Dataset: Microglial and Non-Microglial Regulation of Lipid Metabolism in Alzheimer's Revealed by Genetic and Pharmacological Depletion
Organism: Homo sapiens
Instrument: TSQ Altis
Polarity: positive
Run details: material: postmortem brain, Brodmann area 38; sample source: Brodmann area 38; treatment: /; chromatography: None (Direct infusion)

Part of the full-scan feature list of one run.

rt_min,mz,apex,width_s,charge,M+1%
0.03,249.1,2.3e6,6,1,20
0.03,295.1,1.3e6,3,-,-
0.03,267.0,1.2e6,2,-,-
0.03,227.0,9.5e5,3,-,-
0.03,560.3,8.9e5,4,-,-
0.03,251.1,8.3e5,3,1,29
0.03,339.1,6.6e5,3,-,-
0.03,343.1,6.3e5,3,-,-
0.03,429.2,6.3e5,3,1,29
0.03,248.1,5.4e5,3,-,-
0.03,520.2,4.5e5,3,1,43
0.03,212.1,4.0e5,5,-,-
0.03,579.4,3.8e5,3,-,-
0.03,477.3,3.3e5,2,-,-
0.03,435.2,3.2e5,3,-,-
0.03,203.1,3.0e5,3,-,-
0.03,489.3,2.9e5,3,-,-
0.03,226.1,2.6e5,3,-,-
0.03,542.3,2.1e5,3,-,-
0.03,294.1,2.1e5,3,-,-
0.03,389.2,1.9e5,3,-,-
0.03,436.2,1.8e5,4,-,-
0.04,209.0,1.3e6,3,-,-
0.04,544.4,1.1e6,3,-,-
0.04,341.1,7.9e5,2,1,12
0.04,545.3,7.6e5,3,-,-
0.04,383.2,6.9e5,4,-,-
0.04,215.1,6.7e5,3,-,-
0.04,253.0,6.1e5,3,-,-
0.04,546.4,5.9e5,4,-,-
0.04,361.1,5.3e5,3,1,13
0.04,293.1,4.0e5,3,-,-
0.04,547.3,4.0e5,3,-,-
0.04,510.3,3.9e5,3,-,-
0.04,480.3,3.4e5,4,-,-
0.04,414.2,3.4e5,3,-,-
0.04,292.1,2.7e5,3,-,-
0.04,454.2,1.6e5,3,-,-
0.05,213.1,2.8e6,4,-,-
0.05,309.1,7.7e5,3,-,-
0.05,563.4,7.2e5,5,-,-
0.05,275.0,6.2e5,3,-,-
0.05,416.3,6.0e5,3,-,-
0.05,417.1,6.0e5,3,1,34
0.05,548.3,5.2e5,3,1,35
0.05,431.2,4.2e5,3,1,14
0.05,498.2,3.7e5,3,1,39
0.05,589.4,3.3e5,3,-,-
0.05,590.4,3.1e5,3,-,-
0.05,465.2,3.1e5,3,1,26
0.05,599.3,3.0e5,5,-,-
0.05,340.2,2.9e5,4,-,-
0.05,224.0,2.0e5,3,-,-
0.07,281.1,2.2e6,3,1,12
0.07,239.0,1.2e6,3,-,-
0.07,322.1,7.0e5,5,-,-
0.07,348.2,5.5e5,4,-,-
0.07,418.3,5.5e5,5,-,-
0.07,323.1,5.4e5,5,-,-
0.07,463.2,4.7e5,3,-,-
0.07,384.2,4.4e5,4,-,-
0.07,504.3,3.8e5,3,1,48
0.07,238.0,3.4e5,3,-,-
0.07,502.4,3.3e5,4,-,-
0.07,538.2,3.3e5,4,-,-
0.07,303.1,3.1e5,3,-,-
0.07,434.3,3.0e5,3,-,-
0.07,419.2,3.0e5,3,-,-
0.07,394.3,2.6e5,3,-,-
0.07,587.5,2.3e5,2,-,-
0.07,420.2,2.2e5,4,-,-
0.07,503.2,2.1e5,2,-,-
0.07,575.4,2.1e5,4,-,-
0.07,574.5,2.1e5,4,-,-
0.07,478.2,1.8e5,6,-,-
0.08,285.1,2.0e6,4,1,32
0.08,319.2,1.2e6,3,-,-
0.08,299.0,1.0e6,3,-,-
0.08,329.1,7.6e5,3,-,-
0.08,451.1,5.2e5,4,-,-
0.08,320.1,4.6e5,3,-,-
0.08,512.2,3.9e5,5,-,-
0.08,479.2,3.8e5,3,1,24
0.08,592.3,3.7e5,3,1,53
0.08,557.3,3.5e5,4,-,-
0.08,511.4,2.3e5,6,-,-
0.08,407.2,2.2e5,3,-,-
0.08,377.2,2.1e5,4,1,8
0.08,437.2,2.0e5,6,-,-
0.08,376.2,2.0e5,4,-,-
0.08,406.4,2.0e5,5,-,-
0.08,331.1,1.8e5,4,-,-
0.08,542.3,1.7e5,5,-,-
0.09,337.1,7.1e6,3,1,15
0.09,233.0,1.9e6,3,-,-
0.09,353.1,1.3e6,3,1,9
0.09,389.2,5.6e5,3,1,20
0.09,352.2,5.4e5,3,-,-
0.09,336.2,4.2e5,5,-,-
0.09,291.1,4.2e5,3,-,-
